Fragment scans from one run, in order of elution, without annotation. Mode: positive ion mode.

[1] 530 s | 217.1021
- 215.076	1339
- 217.099	10000

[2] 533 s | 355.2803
- 222.049	2063
- 224.083	317
- 353.173	657
- 355.276	10000

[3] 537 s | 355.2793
- 216.092	1175
- 353.189	662
- 353.266	940
- 355.283	10000

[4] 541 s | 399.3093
- 165.093	1245
- 168.051	1100
- 231.875	1702
- 313.163	1494
- 323.215	809
- 328.906	415
- 337.108	1141
- 397.022	975
- 397.352	1432
- 399.304	10000

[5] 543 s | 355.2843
- 141.120	631
- 217.076	669
- 227.089	1205
- 254.887	363
- 261.140	803
- 279.240	898
- 297.123	937
- 300.282	344
- 338.323	688
- 352.090	459
- 355.282	10000

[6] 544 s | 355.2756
- 165.081	660
- 181.100	1090
- 267.749	175
- 279.222	538
- 296.217	552
- 311.160	579
- 331.300	646
- 353.250	619
- 355.279	10000

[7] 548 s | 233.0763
- 99.529	1026
- 105.241	358
- 190.895	1026
- 233.076	10000

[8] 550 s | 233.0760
- 173.061	397
- 185.891	602
- 190.902	903
- 214.988	867
- 233.077	10000

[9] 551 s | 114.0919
- 114.026	2118
- 114.055	1340
- 114.090	10000
- 114.509	456

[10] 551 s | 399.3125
- 190.902	5456
- 337.053	4395
- 338.107	10000
- 376.902	6215
- 397.387	5759

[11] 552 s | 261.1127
- 153.111	9232
- 169.054	9744
- 200.092	10000

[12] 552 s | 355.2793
- 190.893	1505
- 242.953	804
- 353.203	990
- 355.282	10000

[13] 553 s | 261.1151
- 184.095	10000
- 235.099	9552

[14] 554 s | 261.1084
- 184.083	1477
- 187.030	872
- 261.105	10000

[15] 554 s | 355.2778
- 178.885	777
- 295.239	1056
- 353.231	1713
- 355.282	10000

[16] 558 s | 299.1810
- 148.051	557
- 213.109	650
- 233.182	1270
- 241.158	2167
- 264.157	433
- 279.231	1053
- 281.138	1207
- 284.167	2260
- 299.179	10000

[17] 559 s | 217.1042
- 109.080	2023
- 217.105	10000

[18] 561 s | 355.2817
- 215.124	1126
- 222.032	1036
- 229.073	1442
- 286.992	1149
- 310.915	969
- 310.986	946
- 338.321	1216
- 353.168	991
- 353.314	1216
- 355.279	10000

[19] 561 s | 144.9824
- 121.943	2771
- 121.966	10000
- 126.025	704

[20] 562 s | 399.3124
- 256.044	853
- 337.109	1996
- 397.280	956
- 397.426	1019
- 399.308	10000

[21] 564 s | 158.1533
- 96.352	421
- 99.085	1238
- 158.153	10000

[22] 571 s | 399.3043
- 233.068	241
- 253.073	1510
- 256.012	744
- 337.093	1750
- 339.089	788
- 359.107	853
- 369.215	613
- 399.306	10000

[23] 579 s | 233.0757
- 159.116	1339
- 188.093	787
- 207.083	1312
- 233.076	10000

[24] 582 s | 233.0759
- 121.037	6129
- 174.076	10000
- 206.139	8551

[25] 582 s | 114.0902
- 96.047	1699
- 114.093	10000

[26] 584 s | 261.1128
- 207.152	10000

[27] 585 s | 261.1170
- 173.092	10000
- 259.081	5857

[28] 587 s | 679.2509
- 337.105	4634
- 338.107	1770
- 365.133	10000
- 366.138	2125
- 663.460	205

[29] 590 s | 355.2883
- 222.066	4938
- 289.203	4457
- 353.195	5422
- 353.235	2409
- 353.269	10000

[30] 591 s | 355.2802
- 139.109	10000
- 194.976	5633
- 230.138	4225
- 287.152	4647
- 288.920	6900
- 353.272	2675

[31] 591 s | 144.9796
- 121.965	7915
- 123.965	1490
- 131.966	1423
- 144.979	10000

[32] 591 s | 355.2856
- 137.101	905
- 222.035	598
- 266.994	565
- 284.176	468
- 353.226	549
- 353.697	210
- 355.283	10000

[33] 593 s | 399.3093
- 107.965	782
- 319.105	813
- 319.200	920
- 337.048	798
- 337.107	2009
- 338.065	613
- 341.201	660
- 364.060	475
- 380.312	537
- 397.268	598
- 399.306	10000

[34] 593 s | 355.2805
- 179.057	796
- 231.929	1103
- 233.057	687
- 352.870	814
- 353.072	470
- 353.127	651
- 353.152	995
- 353.706	506
- 355.277	10000

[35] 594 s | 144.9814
- 121.941	1021
- 121.965	10000
- 122.967	1283
- 144.978	7197

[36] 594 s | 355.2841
- 103.080	1243
- 222.059	1390
- 226.109	1746
- 240.064	2041
- 297.125	1598
- 353.150	1864
- 353.275	799
- 355.283	10000

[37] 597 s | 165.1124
- 83.069	1464
- 107.867	293
- 124.079	732
- 143.995	943
- 149.042	683
- 165.110	10000

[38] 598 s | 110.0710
- 90.943	1473
- 91.949	1263
- 97.009	1705
- 98.017	989
- 98.962	1074
- 99.010	1473
- 99.077	737
- 110.072	10000

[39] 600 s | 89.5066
- 77.999	2600
- 78.999	312
- 85.996	837
- 87.004	10000
- 88.006	701

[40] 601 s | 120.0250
- 105.955	7461
- 111.973	5522
- 112.981	10000
- 113.963	9551

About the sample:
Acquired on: maXis
Run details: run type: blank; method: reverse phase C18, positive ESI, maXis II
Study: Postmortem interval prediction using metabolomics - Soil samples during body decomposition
